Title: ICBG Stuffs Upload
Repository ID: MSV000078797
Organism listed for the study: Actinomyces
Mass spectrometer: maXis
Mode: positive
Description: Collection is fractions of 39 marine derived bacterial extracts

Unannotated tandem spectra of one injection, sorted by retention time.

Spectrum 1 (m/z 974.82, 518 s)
226.95=100 | 430.91=27 | 362.92=26 | 158.96=17 | 566.88=14 | 142.95=12 | 52.57=12 | 75.39=12 | 299.14=12 | 974.58=11 | 225.94=10 | 192.71=10 | 585.57=10 | 221.11=10

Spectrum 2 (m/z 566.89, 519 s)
226.95=100 | 158.96=70 | 366.89=25 | 566.61=20 | 363.25=19 | 207.10=18 | 90.98=18 | 564.44=18 | 525.85=18 | 110.10=17 | 297.12=17 | 565.38=17 | 362.92=16 | 216.98=16

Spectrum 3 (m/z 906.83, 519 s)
226.95=100 | 430.91=36 | 362.92=36 | 498.91=19 | 504.39=18 | 873.60=17 | 158.96=16 | 267.12=14 | 291.10=13 | 192.40=13 | 874.62=13 | 294.94=12 | 78.80=12 | 102.97=12

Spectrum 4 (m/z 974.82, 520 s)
226.95=100 | 362.93=37 | 430.91=26 | 432.91=25 | 298.92=23 | 498.90=21 | 294.94=20 | 135.50=17 | 975.14=17 | 179.09=17 | 158.96=16 | 456.95=16 | 227.04=16 | 270.97=15

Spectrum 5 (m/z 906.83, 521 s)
226.95=100 | 430.91=55 | 362.92=50 | 294.94=35 | 158.97=31 | 286.98=15 | 881.14=14 | 903.61=14 | 96.41=14 | 870.16=14 | 904.61=14 | 541.48=13 | 549.49=13 | 563.39=13

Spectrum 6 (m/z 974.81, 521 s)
226.95=100 | 430.92=35 | 158.96=29 | 362.92=22 | 153.10=17 | 209.82=17 | 348.69=17 | 294.94=17 | 292.92=16 | 362.97=16 | 366.90=16 | 428.07=15 | 429.30=15 | 905.79=15

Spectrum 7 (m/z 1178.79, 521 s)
226.95=100 | 430.92=69 | 158.96=54 | 566.88=29 | 96.50=23 | 411.44=22 | 420.89=22 | 498.89=22 | 617.53=21 | 813.45=21 | 898.73=20 | 236.05=20 | 294.94=19 | 259.92=18

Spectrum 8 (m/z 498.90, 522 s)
158.96=100 | 496.32=33 | 226.95=31 | 161.02=18 | 177.04=15 | 96.56=14 | 344.29=14 | 252.90=13 | 497.39=13 | 101.39=12 | 231.92=12 | 263.26=12 | 64.57=12 | 311.25=12

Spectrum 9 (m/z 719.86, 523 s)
226.95=100 | 717.98=34 | 697.48=31 | 150.10=30 | 371.24=30 | 254.72=29 | 527.36=29 | 658.46=29 | 171.08=28 | 362.91=27 | 653.17=27 | 230.75=26 | 453.41=26 | 195.09=26

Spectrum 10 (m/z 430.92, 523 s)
158.97=100 | 226.95=46 | 431.27=38 | 319.25=31 | 91.87=27 | 155.06=27 | 315.15=25 | 235.14=25 | 319.19=24 | 311.31=23 | 429.32=22 | 387.24=21 | 428.55=21 | 387.32=20

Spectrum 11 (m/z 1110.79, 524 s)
226.95=100 | 362.92=33 | 294.96=32 | 498.88=27 | 702.85=26 | 294.93=23 | 156.98=21 | 577.51=21 | 430.92=20 | 702.90=20 | 620.21=19 | 529.12=18 | 905.43=17 | 839.84=17

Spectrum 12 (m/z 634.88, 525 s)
158.96=100 | 226.95=94 | 635.15=52 | 633.16=50 | 92.80=18 | 567.40=16 | 58.51=16 | 611.39=16 | 512.40=15 | 119.09=15 | 116.99=14 | 634.75=14 | 143.45=13 | 221.09=13

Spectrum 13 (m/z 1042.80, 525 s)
226.95=100 | 430.92=45 | 498.92=40 | 158.96=34 | 566.90=22 | 294.94=21 | 362.92=19 | 1038.82=18 | 434.93=16 | 90.98=15 | 710.45=15 | 879.67=15 | 633.43=14 | 597.26=14

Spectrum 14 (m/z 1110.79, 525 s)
226.95=100 | 498.90=41 | 362.92=31 | 430.91=22 | 265.14=19 | 116.48=17 | 158.96=17 | 447.34=17 | 669.21=16 | 702.89=16 | 227.96=16 | 637.13=16 | 754.67=16 | 793.75=16

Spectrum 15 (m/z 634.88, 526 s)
226.95=100 | 158.96=59 | 633.15=55 | 123.65=20 | 611.00=19 | 90.98=18 | 635.15=18 | 142.98=17 | 267.16=16 | 631.09=16 | 80.01=16 | 616.80=16 | 635.08=16 | 270.23=15

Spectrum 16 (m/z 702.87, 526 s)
226.95=100 | 158.96=50 | 699.61=11 | 677.45=11 | 699.65=10 | 123.04=10 | 294.94=10 | 472.47=9 | 700.45=9 | 58.46=8 | 336.93=8 | 90.98=8 | 230.93=8 | 519.37=8

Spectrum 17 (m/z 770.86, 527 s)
226.95=100 | 158.96=28 | 362.92=24 | 226.98=15 | 116.45=11 | 659.43=10 | 61.65=9 | 376.84=9 | 771.08=9 | 91.34=9 | 363.94=9 | 120.99=9 | 215.81=9 | 301.21=9

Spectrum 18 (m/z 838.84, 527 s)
226.95=100 | 362.92=32 | 158.96=20 | 430.91=16 | 838.59=15 | 294.95=15 | 363.94=14 | 345.30=11 | 170.81=11 | 304.39=11 | 149.71=10 | 704.84=10 | 173.08=9 | 227.35=9

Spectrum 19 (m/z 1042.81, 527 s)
226.95=100 | 362.92=60 | 430.91=53 | 294.93=25 | 158.96=23 | 800.68=20 | 270.97=20 | 112.11=19 | 651.84=19 | 80.80=18 | 704.46=18 | 156.98=17 | 319.24=17 | 364.48=16

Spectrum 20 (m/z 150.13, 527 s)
134.09=100 | 135.10=56 | 66.87=50 | 113.93=42 | 64.02=40 | 117.06=40 | 49.58=38 | 105.05=35 | 120.08=34 | 150.13=34 | 121.09=33 | 147.50=31 | 123.10=30 | 119.06=29

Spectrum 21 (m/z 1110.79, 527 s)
226.95=100 | 430.91=56 | 362.92=54 | 566.89=29 | 498.90=25 | 634.90=23 | 211.32=20 | 864.91=19 | 158.96=18 | 210.08=17 | 411.08=17 | 660.83=17 | 139.34=16 | 363.91=16

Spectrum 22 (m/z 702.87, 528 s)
226.95=100 | 158.96=38 | 699.98=20 | 294.93=15 | 362.93=15 | 100.63=12 | 275.15=11 | 313.20=11 | 103.93=11 | 672.44=11 | 702.48=11 | 642.54=10 | 90.98=10 | 119.89=10

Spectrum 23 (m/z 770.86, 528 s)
226.95=100 | 158.96=39 | 362.92=27 | 430.90=23 | 259.10=15 | 84.76=14 | 639.48=14 | 768.66=14 | 410.15=13 | 585.61=13 | 770.62=13 | 113.07=12 | 474.95=12 | 295.10=12

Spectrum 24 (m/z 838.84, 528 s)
226.95=100 | 362.93=53 | 227.96=27 | 158.96=24 | 294.93=23 | 430.91=18 | 158.99=12 | 213.06=11 | 107.10=10 | 224.15=10 | 197.51=10 | 531.32=10 | 191.07=10 | 274.75=10

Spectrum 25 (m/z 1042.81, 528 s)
226.95=100 | 430.92=88 | 362.93=75 | 566.87=35 | 158.96=34 | 498.90=30 | 634.90=27 | 637.54=26 | 795.11=24 | 499.89=24 | 270.98=23 | 688.45=23 | 376.25=23 | 383.39=23

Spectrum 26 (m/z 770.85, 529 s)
226.95=100 | 158.96=32 | 362.92=20 | 430.92=14 | 294.94=13 | 737.72=10 | 685.57=9 | 711.58=9 | 750.50=9 | 767.39=9 | 768.89=9 | 548.07=9 | 750.16=8 | 653.75=8

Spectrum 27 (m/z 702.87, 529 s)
226.95=100 | 158.96=23 | 700.62=11 | 702.61=11 | 294.95=9 | 172.61=8 | 678.10=8 | 158.40=8 | 252.30=8 | 241.07=8 | 505.28=8 | 535.64=7 | 173.01=7 | 227.95=7

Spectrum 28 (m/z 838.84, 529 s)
226.95=100 | 158.96=27 | 430.91=23 | 362.92=20 | 82.19=10 | 396.32=10 | 388.96=9 | 48.94=9 | 227.97=9 | 49.79=8 | 365.91=8 | 653.53=8 | 839.17=8 | 155.85=8

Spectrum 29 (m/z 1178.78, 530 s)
226.95=100 | 362.93=56 | 430.91=54 | 498.89=44 | 566.87=41 | 702.87=37 | 272.34=34 | 226.87=33 | 1031.16=33 | 150.56=31 | 226.99=31 | 634.88=31 | 360.95=31 | 557.00=30

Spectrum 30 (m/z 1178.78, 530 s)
226.95=100 | 430.91=61 | 362.92=30 | 158.96=25 | 566.89=20 | 634.86=17 | 362.96=17 | 631.25=17 | 228.96=16 | 431.90=15 | 232.01=14 | 838.85=14 | 200.07=14 | 226.83=14

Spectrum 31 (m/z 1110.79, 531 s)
226.95=100 | 362.92=37 | 498.90=30 | 566.88=27 | 430.92=26 | 379.91=20 | 316.08=19 | 467.26=18 | 567.91=18 | 584.35=18 | 784.00=17 | 445.26=16 | 534.84=16 | 668.77=16

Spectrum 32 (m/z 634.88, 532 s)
226.95=100 | 158.96=67 | 162.93=15 | 230.93=14 | 322.88=13 | 190.10=13 | 634.73=12 | 122.09=12 | 171.46=11 | 227.00=11 | 107.94=11 | 111.12=11 | 132.33=11 | 200.10=11

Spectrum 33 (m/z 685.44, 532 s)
685.43=100 | 685.52=18 | 682.81=18 | 668.26=17 | 683.55=17 | 660.43=14 | 683.61=14 | 171.89=14 | 247.92=14 | 520.65=14 | 671.18=14 | 682.46=14 | 158.96=13 | 427.27=13

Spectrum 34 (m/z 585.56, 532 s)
158.96=100 | 585.55=60 | 585.49=54 | 582.40=47 | 226.95=41 | 188.01=38 | 403.18=37 | 175.03=35 | 571.28=32 | 315.16=31 | 85.63=31 | 583.38=29 | 583.84=27 | 257.14=26

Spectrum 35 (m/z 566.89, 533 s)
226.95=100 | 158.96=96 | 193.10=18 | 90.98=18 | 246.90=18 | 88.27=18 | 176.98=17 | 154.37=17 | 185.13=17 | 297.13=16 | 172.30=15 | 192.15=14 | 294.95=14 | 565.35=14

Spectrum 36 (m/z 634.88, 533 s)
226.95=100 | 158.96=95 | 610.39=21 | 634.56=20 | 91.55=18 | 601.34=18 | 144.94=17 | 228.95=17 | 528.97=16 | 264.16=16 | 624.05=16 | 157.51=16 | 590.39=16 | 307.15=15

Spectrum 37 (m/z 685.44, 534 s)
685.44=100 | 158.96=34 | 682.78=34 | 683.56=24 | 682.50=21 | 683.63=21 | 668.45=21 | 683.77=21 | 644.77=21 | 667.44=20 | 615.57=20 | 311.12=19 | 315.21=18 | 157.88=18

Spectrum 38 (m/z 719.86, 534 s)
226.95=100 | 158.96=47 | 330.88=42 | 717.61=41 | 701.19=39 | 315.02=38 | 697.46=37 | 719.95=37 | 256.95=36 | 620.79=33 | 449.43=33 | 104.80=32 | 311.92=31 | 193.10=30

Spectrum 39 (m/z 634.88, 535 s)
226.95=100 | 158.96=48 | 242.63=18 | 231.10=17 | 107.09=17 | 409.86=17 | 52.45=16 | 303.23=16 | 211.10=15 | 421.08=15 | 148.25=15 | 158.93=15 | 559.29=15 | 201.06=15

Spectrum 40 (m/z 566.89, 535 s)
158.97=100 | 226.95=58 | 230.92=25 | 90.98=17 | 564.87=16 | 436.29=16 | 114.63=15 | 566.83=15 | 339.23=14 | 187.03=14 | 434.87=13 | 487.81=12 | 123.10=12 | 92.18=11

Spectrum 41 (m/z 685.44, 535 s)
685.44=100 | 685.65=42 | 683.53=29 | 226.95=28 | 156.08=20 | 641.44=20 | 179.07=19 | 625.54=19 | 683.63=19 | 683.76=19 | 352.88=18 | 177.09=17 | 177.46=17 | 475.80=17

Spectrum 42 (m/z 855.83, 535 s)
226.95=100 | 853.58=30 | 362.93=30 | 733.80=28 | 243.96=26 | 640.89=26 | 146.07=25 | 154.97=25 | 158.96=24 | 276.43=24 | 382.57=24 | 582.38=24 | 853.08=24 | 347.00=23

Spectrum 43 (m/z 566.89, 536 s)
226.95=100 | 158.96=48 | 226.99=25 | 108.66=21 | 298.92=17 | 59.46=14 | 534.36=14 | 86.42=13 | 391.30=13 | 52.65=13 | 440.21=13 | 92.74=13 | 563.35=13 | 132.98=12

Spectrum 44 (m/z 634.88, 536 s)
226.95=100 | 158.96=30 | 610.07=21 | 227.95=18 | 267.24=18 | 615.92=18 | 226.99=15 | 632.46=15 | 379.24=14 | 598.42=14 | 158.45=14 | 634.66=14 | 635.06=14 | 281.20=13

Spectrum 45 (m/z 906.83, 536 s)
226.95=100 | 158.96=43 | 430.92=35 | 362.93=24 | 294.93=19 | 277.13=13 | 385.07=11 | 267.13=11 | 577.53=11 | 746.72=11 | 65.53=10 | 76.89=10 | 797.77=10 | 303.14=10

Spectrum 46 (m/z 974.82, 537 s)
362.92=100 | 226.95=78 | 430.91=27 | 294.93=23 | 158.97=19 | 498.89=18 | 427.12=16 | 638.86=16 | 329.24=15 | 126.03=14 | 289.10=14 | 188.96=13 | 149.29=13 | 225.12=13

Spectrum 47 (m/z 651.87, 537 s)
226.95=100 | 620.91=67 | 226.99=58 | 429.29=57 | 533.32=55 | 649.08=54 | 186.13=52 | 626.74=52 | 648.44=52 | 371.16=50 | 106.95=50 | 593.38=47 | 184.88=46 | 310.84=46

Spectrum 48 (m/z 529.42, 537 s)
529.41=100 | 529.50=39 | 413.31=23 | 333.17=22 | 227.01=22 | 527.41=22 | 193.01=19 | 244.91=19 | 347.16=18 | 485.32=17 | 487.32=17 | 226.04=16 | 137.13=16 | 226.95=16

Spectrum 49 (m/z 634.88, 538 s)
226.95=100 | 158.96=89 | 90.99=15 | 562.70=15 | 193.20=14 | 621.10=14 | 155.11=14 | 634.75=14 | 209.02=13 | 90.74=13 | 122.43=13 | 567.38=12 | 634.90=12 | 110.88=12

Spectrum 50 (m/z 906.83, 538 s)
226.95=100 | 430.91=35 | 158.96=30 | 362.92=23 | 498.89=19 | 294.94=14 | 47.73=12 | 874.12=11 | 226.99=10 | 437.33=10 | 195.01=10 | 343.76=10 | 907.06=10 | 904.11=10

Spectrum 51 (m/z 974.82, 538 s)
226.95=100 | 430.91=60 | 362.92=52 | 227.95=21 | 158.96=16 | 294.94=14 | 338.19=13 | 357.15=11 | 502.88=11 | 309.13=11 | 486.24=10 | 295.95=10 | 958.63=10 | 46.91=10

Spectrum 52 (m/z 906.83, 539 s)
226.95=100 | 430.91=49 | 329.24=48 | 362.93=46 | 465.21=31 | 158.97=28 | 116.26=22 | 72.47=21 | 208.10=21 | 397.30=19 | 389.23=18 | 841.55=18 | 397.23=17 | 115.19=17

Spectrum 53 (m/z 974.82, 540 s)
430.92=100 | 226.95=94 | 465.22=53 | 362.93=43 | 158.96=36 | 974.44=33 | 703.49=32 | 699.50=30 | 157.78=29 | 498.91=28 | 495.31=23 | 105.07=21 | 311.17=21 | 295.94=21

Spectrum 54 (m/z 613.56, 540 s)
329.24=100 | 330.25=100 | 613.53=88 | 613.44=51 | 571.52=39 | 576.37=38 | 610.91=38 | 87.68=37 | 595.38=35 | 411.21=32 | 611.89=32 | 613.32=32 | 205.68=31 | 329.29=31

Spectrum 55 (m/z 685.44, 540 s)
685.44=100 | 683.41=13 | 683.46=13 | 581.44=11 | 329.24=11 | 158.96=10 | 683.62=8 | 215.63=8 | 465.23=8 | 683.56=8 | 685.56=7 | 650.69=7 | 683.77=7 | 685.54=7

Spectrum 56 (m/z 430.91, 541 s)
158.96=100 | 233.11=30 | 311.29=29 | 158.84=23 | 428.33=23 | 226.95=22 | 327.19=22 | 429.33=22 | 115.08=21 | 330.27=21 | 429.38=21 | 161.13=19 | 159.96=18 | 158.99=17

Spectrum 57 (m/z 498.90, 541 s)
158.96=100 | 226.95=71 | 324.20=27 | 187.51=27 | 462.28=27 | 226.33=25 | 495.36=23 | 497.24=23 | 343.22=23 | 483.37=22 | 365.20=21 | 145.87=20 | 371.16=20 | 385.19=20

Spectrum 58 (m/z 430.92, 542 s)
158.96=100 | 90.98=58 | 226.95=40 | 46.45=37 | 159.49=30 | 311.28=29 | 431.27=28 | 235.05=26 | 277.13=26 | 233.11=25 | 132.98=24 | 343.22=23 | 149.04=23 | 429.29=22

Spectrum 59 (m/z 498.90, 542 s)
158.96=100 | 226.95=38 | 496.33=32 | 67.19=22 | 195.09=22 | 296.11=20 | 179.06=18 | 429.19=18 | 389.20=17 | 184.89=15 | 497.32=15 | 294.93=15 | 431.29=15 | 496.83=14

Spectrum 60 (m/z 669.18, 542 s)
329.24=100 | 226.95=81 | 330.24=81 | 283.26=58 | 669.44=54 | 631.38=48 | 158.97=47 | 602.90=46 | 200.06=45 | 669.53=43 | 226.73=42 | 669.25=42 | 139.11=42 | 570.71=42

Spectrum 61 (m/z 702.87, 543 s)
226.95=100 | 158.97=69 | 362.92=14 | 90.98=13 | 669.44=11 | 638.39=8 | 159.00=7 | 176.94=7 | 161.56=7 | 227.95=7 | 683.45=7 | 689.93=7 | 160.97=7 | 688.21=7

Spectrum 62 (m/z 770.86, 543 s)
226.95=100 | 158.96=29 | 362.92=20 | 362.96=10 | 228.96=9 | 90.98=7 | 68.36=7 | 135.67=7 | 364.94=6 | 430.90=6 | 466.24=6 | 750.62=6 | 91.92=6 | 284.90=6

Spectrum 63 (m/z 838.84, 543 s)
226.95=100 | 158.96=48 | 362.93=39 | 430.91=18 | 294.94=16 | 697.62=12 | 329.25=11 | 385.17=9 | 825.81=9 | 338.53=9 | 565.35=9 | 160.32=8 | 767.49=8 | 450.86=8

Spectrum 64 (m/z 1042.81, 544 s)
226.95=100 | 362.92=67 | 430.91=44 | 498.90=30 | 702.86=17 | 566.88=16 | 559.44=13 | 208.15=11 | 193.09=11 | 206.59=11 | 327.24=11 | 228.96=10 | 469.91=10 | 158.97=10

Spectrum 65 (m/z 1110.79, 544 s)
226.95=100 | 362.92=66 | 430.92=43 | 566.89=31 | 363.93=22 | 567.89=20 | 566.96=19 | 498.90=18 | 854.73=17 | 168.55=16 | 210.32=16 | 249.15=15 | 294.94=14 | 447.97=14

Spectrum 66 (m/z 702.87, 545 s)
226.95=100 | 158.96=43 | 90.98=14 | 227.96=13 | 362.93=13 | 294.95=11 | 700.58=10 | 50.12=8 | 226.71=8 | 293.18=7 | 633.48=7 | 687.27=7 | 89.96=7 | 158.73=7

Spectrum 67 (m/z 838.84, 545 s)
226.95=100 | 158.96=43 | 362.93=40 | 430.92=19 | 294.94=8 | 177.54=7 | 224.57=7 | 465.21=6 | 543.41=6 | 231.09=6 | 363.19=6 | 286.99=6 | 363.93=6 | 330.24=6

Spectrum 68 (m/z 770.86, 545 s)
226.95=100 | 158.96=44 | 227.95=11 | 362.92=9 | 430.91=9 | 294.94=8 | 329.24=7 | 453.20=7 | 744.83=7 | 173.02=6 | 209.08=6 | 226.99=6 | 745.54=6 | 62.83=6

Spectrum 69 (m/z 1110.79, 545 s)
226.95=100 | 430.91=43 | 158.96=42 | 498.90=39 | 362.93=38 | 634.87=27 | 566.89=23 | 184.52=18 | 230.41=17 | 430.96=16 | 833.37=16 | 363.93=15 | 178.34=15 | 573.18=15

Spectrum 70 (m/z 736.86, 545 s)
226.95=100 | 430.92=65 | 57.39=33 | 465.22=30 | 180.15=27 | 222.89=27 | 178.10=26 | 204.70=26 | 226.99=26 | 202.13=25 | 282.28=25 | 294.95=24 | 184.89=23 | 677.40=23

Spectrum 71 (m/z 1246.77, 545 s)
226.95=100 | 362.92=46 | 158.96=42 | 430.91=34 | 702.86=23 | 634.87=21 | 71.18=20 | 566.89=20 | 641.12=19 | 634.94=17 | 964.24=17 | 1231.95=17 | 176.00=17 | 329.23=17

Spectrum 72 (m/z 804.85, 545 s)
226.95=100 | 158.96=56 | 362.93=37 | 579.83=28 | 193.08=26 | 421.87=24 | 804.45=24 | 234.71=24 | 228.97=24 | 107.97=23 | 376.96=23 | 136.01=22 | 242.95=22 | 298.92=22

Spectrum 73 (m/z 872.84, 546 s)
226.95=100 | 430.92=40 | 465.22=29 | 362.92=27 | 453.16=26 | 397.23=24 | 329.24=23 | 158.97=22 | 343.22=21 | 91.20=21 | 443.19=21 | 285.13=20 | 215.11=19 | 431.92=19

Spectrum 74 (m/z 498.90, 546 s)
158.96=100 | 230.93=25 | 227.95=20 | 226.95=19 | 77.95=16 | 144.93=16 | 411.26=14 | 163.94=14 | 68.42=12 | 159.97=12 | 300.96=12 | 496.31=12 | 496.33=12 | 90.98=12

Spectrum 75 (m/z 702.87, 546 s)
226.95=100 | 158.96=50 | 362.93=15 | 701.36=6 | 670.47=5 | 700.60=5 | 146.21=5 | 371.16=5 | 114.47=5 | 683.44=5 | 134.05=5 | 305.11=5 | 132.29=5 | 216.93=5

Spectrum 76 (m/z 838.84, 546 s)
226.95=100 | 362.93=49 | 158.97=40 | 430.92=22 | 286.99=11 | 162.94=9 | 115.59=9 | 294.93=9 | 205.50=8 | 406.91=8 | 466.31=7 | 170.79=7 | 233.32=7 | 835.57=7

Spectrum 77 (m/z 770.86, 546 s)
226.95=100 | 158.96=49 | 362.93=19 | 294.94=11 | 430.91=8 | 227.95=7 | 630.55=7 | 229.59=6 | 78.42=6 | 671.96=5 | 360.93=5 | 242.76=5 | 159.25=5 | 122.70=5

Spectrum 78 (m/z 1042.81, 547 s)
226.95=100 | 430.91=87 | 362.92=83 | 498.91=40 | 158.96=38 | 225.04=13 | 126.24=12 | 773.70=12 | 357.06=12 | 626.75=12 | 61.54=12 | 507.14=11 | 566.90=11 | 532.86=11

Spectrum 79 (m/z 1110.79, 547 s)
226.95=100 | 430.91=44 | 158.96=34 | 566.88=31 | 362.92=27 | 634.89=21 | 702.86=18 | 498.91=17 | 567.90=17 | 289.69=16 | 838.85=16 | 363.92=16 | 300.11=15 | 294.95=15

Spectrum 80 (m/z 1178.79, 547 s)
226.95=100 | 430.92=58 | 362.92=56 | 294.93=30 | 498.90=23 | 702.86=23 | 158.96=22 | 702.74=20 | 838.88=20 | 101.42=17 | 156.50=17 | 207.00=16 | 566.89=16 | 634.87=15

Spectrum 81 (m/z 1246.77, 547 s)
226.95=100 | 430.91=67 | 566.88=42 | 158.96=38 | 702.87=29 | 363.94=29 | 362.92=27 | 634.89=27 | 223.25=23 | 498.90=23 | 109.62=23 | 756.91=22 | 1163.69=22 | 162.30=21

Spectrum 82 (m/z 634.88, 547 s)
158.97=100 | 226.95=97 | 162.94=14 | 90.98=13 | 430.91=12 | 230.93=12 | 362.92=12 | 48.03=10 | 135.01=9 | 342.29=9 | 63.06=9 | 85.12=8 | 159.97=8 | 235.13=8

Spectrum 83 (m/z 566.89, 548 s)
226.95=100 | 158.97=87 | 227.96=14 | 105.44=10 | 195.68=10 | 111.04=10 | 55.76=9 | 230.96=9 | 279.12=9 | 75.44=8 | 132.98=8 | 289.90=8 | 298.92=8 | 144.93=8

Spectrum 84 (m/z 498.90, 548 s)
158.96=100 | 298.91=39 | 226.95=29 | 188.99=19 | 159.96=18 | 226.98=18 | 90.98=17 | 495.30=17 | 197.07=17 | 135.00=16 | 248.94=16 | 230.93=15 | 248.86=15 | 144.93=14

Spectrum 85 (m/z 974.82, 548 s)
226.95=100 | 430.91=35 | 362.92=31 | 158.96=8 | 498.91=8 | 298.92=7 | 940.12=6 | 566.89=6 | 70.33=6 | 434.91=6 | 796.75=6 | 148.41=6 | 227.96=6 | 773.68=6

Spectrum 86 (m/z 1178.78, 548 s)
226.95=100 | 362.93=59 | 430.92=55 | 158.96=45 | 498.90=36 | 634.86=26 | 555.69=21 | 74.96=19 | 861.74=19 | 566.90=19 | 636.99=19 | 231.10=18 | 681.84=18 | 1141.78=18

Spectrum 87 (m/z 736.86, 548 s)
158.96=100 | 226.95=99 | 362.93=35 | 133.41=32 | 712.46=29 | 276.93=28 | 342.22=27 | 508.80=26 | 737.01=25 | 90.97=24 | 681.54=24 | 651.49=23 | 179.78=23 | 264.93=23

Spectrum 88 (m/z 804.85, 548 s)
226.95=100 | 158.96=29 | 362.92=21 | 329.24=15 | 226.99=13 | 294.94=13 | 176.36=13 | 242.93=12 | 91.02=12 | 413.29=11 | 391.63=11 | 749.01=11 | 737.99=11 | 402.84=10

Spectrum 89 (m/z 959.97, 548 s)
226.95=100 | 366.91=48 | 100.51=40 | 329.25=40 | 385.17=38 | 363.95=37 | 434.89=35 | 742.77=35 | 158.96=34 | 194.10=33 | 339.17=33 | 352.89=33 | 158.99=33 | 323.25=31

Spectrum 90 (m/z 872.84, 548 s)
226.95=100 | 158.96=61 | 430.91=38 | 702.86=37 | 465.21=26 | 784.39=22 | 267.16=19 | 242.92=19 | 424.87=18 | 285.04=18 | 320.24=18 | 109.43=17 | 207.10=17 | 501.45=17

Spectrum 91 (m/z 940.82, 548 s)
226.95=100 | 362.93=64 | 158.97=54 | 59.56=39 | 474.46=36 | 219.13=32 | 397.22=31 | 321.86=30 | 329.24=30 | 417.38=30 | 634.93=29 | 545.42=28 | 567.93=28 | 466.23=27
